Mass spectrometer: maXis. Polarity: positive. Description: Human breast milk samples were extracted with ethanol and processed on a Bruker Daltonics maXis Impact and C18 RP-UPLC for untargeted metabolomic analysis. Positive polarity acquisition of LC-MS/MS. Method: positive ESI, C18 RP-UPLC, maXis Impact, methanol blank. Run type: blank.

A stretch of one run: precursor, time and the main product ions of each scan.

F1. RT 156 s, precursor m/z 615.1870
Dominant (above 50% of base peak): 337.1043 | Major (20-50%): 338.1089 | Minor (5-20%): 301.0742

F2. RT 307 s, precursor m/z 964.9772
Dominant (above 50% of base peak): 226.1189 | Major (20-50%): 183.1506 198.1223 211.1432 436.2506 | Minor (5-20%): 136.0743 169.1353 268.1639 354.1801 698.3481

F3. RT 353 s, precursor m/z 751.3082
Dominant (above 50% of base peak): 437.1893 | Major (20-50%): 438.1973 | Minor (5-20%): 98.9932 132.9915 156.9090 223.0015 303.1233 439.1968 468.6523 664.9149

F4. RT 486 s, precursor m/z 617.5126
Dominant (above 50% of base peak): 617.5103 | Major (20-50%): 313.2832 337.1044 539.9969 | Minor (5-20%): 184.0638 262.9200 267.2638 291.2318 345.9163 438.1331

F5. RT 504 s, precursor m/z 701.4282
Dominant (above 50% of base peak): 184.0746 | Major (20-50%): 204.0883 264.2704 | Minor (5-20%): 126.0527 265.2721 335.2566 337.2757 410.2168 473.2049 548.5496

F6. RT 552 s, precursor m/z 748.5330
Dominant (above 50% of base peak): 604.5385 605.5520 | Major (20-50%): 184.0749 385.2732 603.5356 606.5581 | Minor (5-20%): 339.2841 361.2792 364.2701 607.5615

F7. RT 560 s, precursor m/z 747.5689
Dominant (above 50% of base peak): 603.5342 604.5384 | Major (20-50%): 184.0757 361.2746 605.5469 | Minor (5-20%): 387.2904 602.5219 606.5532 | Trace (below 5%): 137.1343 265.2504

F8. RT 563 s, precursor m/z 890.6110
Dominant (above 50% of base peak): 603.5370 | Major (20-50%): 234.0535 604.5372 | Minor (5-20%): 109.1075 235.0544 265.2545 288.0863 605.5480 606.5506 836.5813

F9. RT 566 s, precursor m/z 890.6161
Dominant (above 50% of base peak): 603.5370 | Major (20-50%): 234.0528 604.5442 | Minor (5-20%): 283.0162 605.5396 836.5865 837.5837 | Trace (below 5%): 136.0800 265.2507 325.0032

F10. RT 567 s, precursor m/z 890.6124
Dominant (above 50% of base peak): 603.5370 | Major (20-50%): 234.0568 604.5381 | Minor (5-20%): 252.0710 283.0253 605.5387 | Trace (below 5%): 111.1160 172.0950 245.2320 837.5763

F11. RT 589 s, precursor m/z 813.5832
Dominant (above 50% of base peak): 184.0739 | Major (20-50%): 117.0906 175.1326 185.0790 447.2971 505.3345 563.3717 621.4075 679.4508 | Minor (5-20%): 445.2723

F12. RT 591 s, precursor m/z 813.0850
Dominant (above 50% of base peak): 184.0747 | Minor (5-20%): 115.0725 175.1383 185.0735 197.1196 233.1757 445.2704 447.2977 505.3432 679.4519
